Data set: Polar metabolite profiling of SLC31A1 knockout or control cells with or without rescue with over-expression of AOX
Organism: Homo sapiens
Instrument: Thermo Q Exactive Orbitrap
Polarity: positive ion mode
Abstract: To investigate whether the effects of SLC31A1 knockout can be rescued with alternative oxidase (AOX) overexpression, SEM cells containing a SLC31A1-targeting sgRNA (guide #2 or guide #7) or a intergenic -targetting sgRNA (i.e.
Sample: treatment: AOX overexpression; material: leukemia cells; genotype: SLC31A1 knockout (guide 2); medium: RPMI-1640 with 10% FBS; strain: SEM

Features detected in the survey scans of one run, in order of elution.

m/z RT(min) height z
183.029 11.65 1.1e5 -
246.108 11.65 4.4e4 -
630.147 11.65 4.2e4 -
157.170 11.65 4.0e4 -
209.096 11.65 2.9e4 -
411.112 11.67 2.5e5 1
312.092 11.67 2.2e5 -
245.077 11.67 1.1e5 -
277.055 11.67 7.7e4 -
332.974 11.67 3.9e4 -
249.072 11.70 1.3e5 -
340.122 11.70 1.1e5 -
389.032 11.70 8.7e4 -
97.028 11.70 5.2e4 -
302.050 11.70 5.1e4 -
142.939 11.70 4.1e4 -
215.081 11.70 3.9e4 -
514.121 11.70 3.5e4 -
425.092 11.70 3.3e4 -
384.076 11.72 2.9e5 1
486.108 11.72 1.3e5 -
386.080 11.75 9.7e4 -
532.131 11.75 5.2e4 -
491.063 11.75 3.9e4 -
280.066 11.75 3.6e4 -
208.093 11.77 3.2e5 -
356.081 11.77 2.3e5 -
484.975 11.77 1.6e5 -
199.108 11.77 9.7e4 -
547.973 11.77 8.7e4 -
184.116 11.77 5.4e4 -
506.942 11.77 5.1e4 -
344.071 11.77 3.3e4 -
523.972 11.77 3.3e4 -
487.995 11.77 3.3e4 -
152.056 11.80 3.0e5 -
466.012 11.80 2.9e5 1
502.002 11.80 1.5e5 -
427.107 11.80 6.4e4 -
522.009 11.80 5.9e4 -
299.039 11.80 4.2e4 -
887.049 11.80 4.2e4 -
308.108 11.80 4.2e4 -
401.102 11.80 3.4e4 -
73.065 11.80 3.3e4 -
273.156 11.80 3.0e4 -
193.144 11.80 3.0e4 -
127.050 11.80 3.0e4 -
193.134 11.80 2.9e4 -
993.702 11.82 1.6e5 -
370.096 11.82 1.1e5 -
507.026 11.82 9.5e4 -
310.008 11.82 6.0e4 -
830.421 11.82 5.0e4 -
828.920 11.82 3.5e4 -
240.142 11.82 3.4e4 -
188.176 11.85 3.0e5 -
710.216 11.85 2.3e5 -
993.502 11.85 1.7e5 -
256.030 11.85 9.7e4 -
994.103 11.85 6.1e4 -
994.304 11.85 6.0e4 -
176.995 11.85 3.4e4 -
482.114 11.85 3.2e4 -
258.110 11.88 4.1e5 -
249.108 11.88 3.0e5 -
828.086 11.88 2.6e5 -
297.056 11.88 2.6e5 1
203.103 11.88 2.5e5 -
262.050 11.88 2.1e5 -
317.048 11.88 2.0e5 -
505.068 11.88 1.1e5 -
315.067 11.88 9.8e4 -
215.016 11.88 9.6e4 -
201.087 11.88 7.8e4 -
194.085 11.88 6.0e4 -
348.069 11.88 4.9e4 -
233.077 11.88 4.8e4 -
184.070 11.88 4.5e4 -
332.060 11.88 3.1e4 -
709.929 11.90 3.3e5 -
827.918 11.90 1.9e5 3
828.420 11.90 1.7e5 -
710.359 11.90 1.5e5 -
455.023 11.90 7.0e4 -
621.564 11.90 5.9e4 -
345.049 11.90 4.9e4 -
274.041 11.90 3.9e4 -
646.142 11.90 3.8e4 -
304.023 11.90 3.1e4 -
710.072 11.93 3.2e5 -
709.786 11.93 2.4e5 -
709.643 11.93 1.3e5 1
993.301 11.93 1.0e5 -
828.754 11.93 7.7e4 -
352.086 11.93 6.8e4 -
335.060 11.93 3.8e4 -
152.092 11.93 3.6e4 -
460.203 11.93 3.1e4 -
236.998 11.93 2.9e4 -
362.082 11.95 2.0e5 -
322.992 11.95 1.0e5 -
455.102 11.95 9.7e4 -
993.903 11.95 9.1e4 -
710.502 11.95 9.0e4 -
516.119 11.95 7.2e4 -
438.095 11.95 6.6e4 -
621.188 11.95 5.6e4 2
269.029 11.95 4.9e4 -
993.101 11.95 4.4e4 -
400.968 11.95 3.6e4 -
474.096 11.95 3.4e4 -
510.145 11.95 3.0e4 -
680.473 11.95 2.9e4 -
357.042 11.98 1.7e5 -
341.002 11.98 7.9e4 -
585.127 11.98 6.8e4 -
493.079 11.98 6.1e4 -
529.081 11.98 6.1e4 -
618.146 11.98 5.7e4 -
266.051 11.98 4.9e4 -
536.007 11.98 4.2e4 -
567.115 11.98 4.1e4 -
371.059 11.98 3.9e4 -
515.102 11.98 3.6e4 -
362.984 11.98 3.5e4 -
521.075 11.98 3.2e4 -
465.085 11.98 2.9e4 -
473.090 11.98 2.8e4 -
315.033 11.98 2.8e4 -
398.994 12.00 9.4e4 -
621.439 12.00 8.9e4 -
621.314 12.00 7.9e4 -
461.104 12.00 6.0e4 -
375.052 12.00 5.6e4 -
649.096 12.00 5.4e4 -
175.181 12.00 3.7e4 -
500.124 12.00 2.8e4 -
488.124 12.03 1.4e5 -
606.083 12.03 1.2e5 -
337.135 12.03 1.2e5 -
337.076 12.03 6.3e4 -
602.155 12.03 4.4e4 -
285.155 12.03 4.1e4 -
607.111 12.03 3.6e4 -
557.125 12.03 3.0e4 -
827.751 12.05 6.0e4 -
292.988 12.05 2.8e4 -
320.060 12.08 1.3e5 -
184.105 12.08 1.0e5 -
243.965 12.08 4.7e4 -
371.012 12.08 3.3e4 -
383.059 12.08 2.9e4 -
483.991 12.10 1.2e5 -
208.045 12.10 8.8e4 -
382.077 12.10 7.7e4 -
397.097 12.10 4.7e4 -
184.117 12.10 3.5e4 -
400.087 12.13 3.1e5 1
463.071 12.13 1.7e5 1
485.053 12.13 1.4e5 1
399.091 12.13 7.3e4 -
405.043 12.13 6.8e4 -
505.959 12.13 4.7e4 -
475.107 12.13 3.3e4 -
353.002 12.13 3.1e4 -
139.087 12.13 2.8e4 -
468.097 12.16 6.5e4 -
342.042 12.16 5.1e4 -
830.753 12.18 4.6e4 -
489.086 12.18 3.9e4 -
306.092 12.21 1.4e5 -
328.074 12.21 4.6e4 -
409.058 12.21 3.8e4 -
289.150 12.21 2.8e4 -
407.042 12.23 3.5e5 1
539.117 12.23 6.1e4 1
423.016 12.23 5.5e4 -
321.044 12.23 3.1e4 -
433.059 12.26 5.0e4 -
450.086 12.26 4.4e4 -
367.049 12.26 3.1e4 -
189.160 12.28 1.7e5 -
554.132 12.28 3.5e4 -
327.031 12.28 3.2e4 -
601.123 12.31 6.9e4 -
623.102 12.31 2.9e4 -
397.087 12.34 8.9e4 -
630.147 12.34 4.5e4 -
528.119 12.34 3.1e4 -
635.102 12.36 3.1e4 -
491.103 12.36 3.1e4 -
161.092 12.36 3.0e4 -
424.100 12.39 1.4e5 -
510.120 12.39 1.0e5 -
258.110 12.39 4.3e4 -
280.113 12.41 1.0e5 -
498.109 12.41 7.8e4 -
511.091 12.41 3.9e4 -
429.063 12.41 3.5e4 -
612.136 12.41 3.1e4 -
453.086 12.44 1.1e5 -
830.587 12.44 3.3e4 -
475.068 12.46 1.0e5 1
405.064 12.46 3.9e4 -
409.058 12.46 3.2e4 -
116.071 12.49 2.8e5 -
115.087 12.49 6.0e4 -
191.139 12.49 5.8e4 -
377.010 12.49 4.9e4 -
445.058 12.49 4.1e4 -
423.076 12.49 4.0e4 -
446.094 12.49 3.7e4 -
589.099 12.49 3.7e4 -
549.109 12.49 3.5e4 -
398.090 12.49 3.1e4 -
339.054 12.51 3.1e5 1
369.248 12.51 1.2e5 1
584.138 12.51 7.0e4 -
385.036 12.54 1.1e5 -
380.081 12.54 8.5e4 -
406.096 12.57 1.2e5 -
531.097 12.57 3.5e4 -
411.052 12.57 3.3e4 -
207.124 12.57 3.2e4 -
363.055 12.59 1.9e5 1
408.112 12.59 8.1e4 -
551.125 12.59 6.4e4 -
456.097 12.59 5.3e4 -
384.112 12.59 5.1e4 -
284.196 12.59 3.7e4 -
345.042 12.59 3.6e4 -
434.128 12.59 3.3e4 -
231.117 12.62 5.4e4 -
377.031 12.62 5.0e4 -
405.026 12.62 3.1e4 -
396.075 12.64 6.5e4 -
503.064 12.64 6.2e4 -
394.096 12.64 4.7e4 -
331.029 12.67 1.5e5 -
393.003 12.67 9.8e4 -
386.995 12.67 8.6e4 -
348.055 12.67 3.1e4 -
371.021 12.69 4.4e5 1
598.067 12.69 7.8e4 -
347.071 12.75 1.6e5 -
405.008 12.75 5.0e4 -
539.086 12.75 4.0e4 -
552.120 12.75 4.0e4 -
534.131 12.77 9.1e4 -
200.103 12.77 4.3e4 -
535.093 12.77 3.7e4 -
276.992 12.77 2.8e4 -
101.067 12.82 3.4e4 -
161.128 12.85 2.8e5 1
144.102 12.85 1.0e5 -
621.564 12.85 3.3e4 -
313.150 12.87 1.3e5 1
520.104 12.87 8.4e4 -
556.140 12.90 6.1e4 -
600.139 12.90 4.3e4 -
519.097 12.90 3.0e4 -
368.081 12.93 4.5e4 -
295.040 12.93 3.9e4 -
561.097 12.93 3.7e4 -
455.080 12.93 2.9e4 -
533.114 12.95 4.2e4 -
377.010 12.95 3.4e4 -
356.081 12.98 1.4e5 1
172.982 12.98 8.1e4 -
101.098 13.00 3.8e4 -
84.044 13.03 1.5e5 -
386.092 13.03 3.3e4 -
373.036 13.03 3.1e4 -
391.047 13.05 4.5e4 -
457.058 13.05 3.4e4 -
371.314 13.08 3.0e4 -
678.124 13.08 2.9e4 -
144.077 13.11 3.6e5 -
234.982 13.11 1.0e5 -
102.068 13.11 7.5e4 -
286.139 13.13 1.1e5 -
988.522 13.13 8.1e4 -
338.071 13.16 1.5e5 -
988.581 13.16 6.3e4 -
258.110 13.16 3.6e4 -
343.026 13.18 9.5e4 -
989.114 13.18 3.8e4 -
406.096 13.21 6.0e4 -
100.090 13.21 3.3e4 -
249.108 13.23 1.1e5 -
170.118 13.26 4.8e4 -
988.817 13.26 4.6e4 -
100.083 13.26 3.1e4 -
347.071 13.31 1.0e5 -
988.701 13.31 5.4e4 -
229.199 13.31 4.5e4 -
489.086 13.31 3.3e4 -
228.232 13.31 3.1e4 -
366.039 13.34 2.2e5 1
276.071 13.34 2.2e5 1
194.045 13.34 2.1e5 1
212.055 13.34 1.7e5 -
286.055 13.34 1.4e5 -
258.061 13.34 1.1e5 -
441.134 13.34 5.0e4 -
988.639 13.34 4.8e4 -
339.102 13.34 4.5e4 -
362.029 13.34 4.4e4 -
425.139 13.34 4.4e4 -
380.128 13.34 4.1e4 -
382.013 13.34 3.8e4 -
320.108 13.34 3.8e4 -
654.128 13.34 3.7e4 -
407.053 13.34 3.5e4 -
988.759 13.34 3.4e4 -
152.034 13.34 2.9e4 -
385.071 13.36 6.7e4 -
322.096 13.36 4.2e4 -
240.050 13.36 4.1e4 -
422.035 13.36 4.0e4 -
176.034 13.36 3.8e4 -
660.170 13.36 3.3e4 -
166.050 13.36 3.3e4 -
464.003 13.36 3.0e4 -
456.097 13.39 8.1e4 -
388.021 13.39 4.2e4 -
101.084 13.39 4.1e4 -
993.299 13.39 3.4e4 -
481.081 13.41 7.1e4 -
84.064 13.41 3.4e4 -
147.076 13.47 2.6e5 -
266.113 13.47 4.7e4 -
176.092 13.47 3.1e4 -
246.181 13.54 1.1e5 -
101.074 13.54 4.6e4 -
147.113 13.57 4.1e5 1
84.081 13.57 3.5e4 -
90.094 13.60 4.4e4 -
779.603 13.60 4.2e4 -
154.130 13.60 2.9e4 -
154.124 13.62 1.1e5 -
136.100 13.62 5.3e4 -
137.116 13.62 4.5e4 -
349.039 13.67 8.0e4 -
412.071 13.67 5.6e4 -
393.003 13.67 5.2e4 -
199.091 13.67 4.6e4 -
366.065 13.70 3.5e5 1
371.021 13.70 1.6e5 1
386.995 13.70 4.1e4 -
331.029 13.70 3.2e4 -
857.563 13.70 2.9e4 -
779.511 13.78 5.7e4 -
857.462 13.85 4.1e4 -
857.261 13.88 2.9e4 -
343.026 13.91 7.8e4 -
714.555 13.91 4.2e4 3
321.044 13.93 4.8e4 -
401.031 13.93 4.6e4 -
281.029 13.93 3.7e4 -
714.470 13.96 4.7e4 3
396.075 13.96 3.2e4 -
70.065 13.98 1.5e5 -
560.106 13.98 7.6e4 -
175.111 14.01 2.8e5 -
175.125 14.01 1.8e5 -
565.062 14.01 3.0e4 -
175.129 14.03 1.1e5 -
185.118 14.03 7.7e4 -
175.105 14.03 6.1e4 -
237.081 14.03 3.4e4 -
175.059 14.06 1.0e5 -
175.107 14.06 6.1e4 -
75.075 14.06 4.7e4 -
627.116 14.06 4.3e4 -
222.112 14.06 3.5e4 -
197.101 14.09 4.5e5 1
158.092 14.09 4.4e5 -
130.097 14.09 3.7e5 -
138.105 14.09 1.1e5 -
218.186 14.09 6.7e4 -
714.638 14.09 5.0e4 3
213.075 14.09 4.7e4 -
710.216 14.09 3.9e4 -
74.023 14.09 3.1e4 -
484.092 14.09 3.0e4 -
235.056 14.09 2.9e4 -
87.079 14.09 2.9e4 -
175.134 14.09 2.9e4 -
207.109 14.11 1.4e5 -
185.119 14.11 9.2e4 -
238.115 14.11 6.7e4 -
179.090 14.11 4.9e4 -
779.420 14.11 4.1e4 -
219.109 14.11 3.5e4 -
857.461 14.11 3.4e4 -
70.065 14.14 1.9e5 -
184.130 14.14 1.8e5 -
219.083 14.14 1.5e5 -
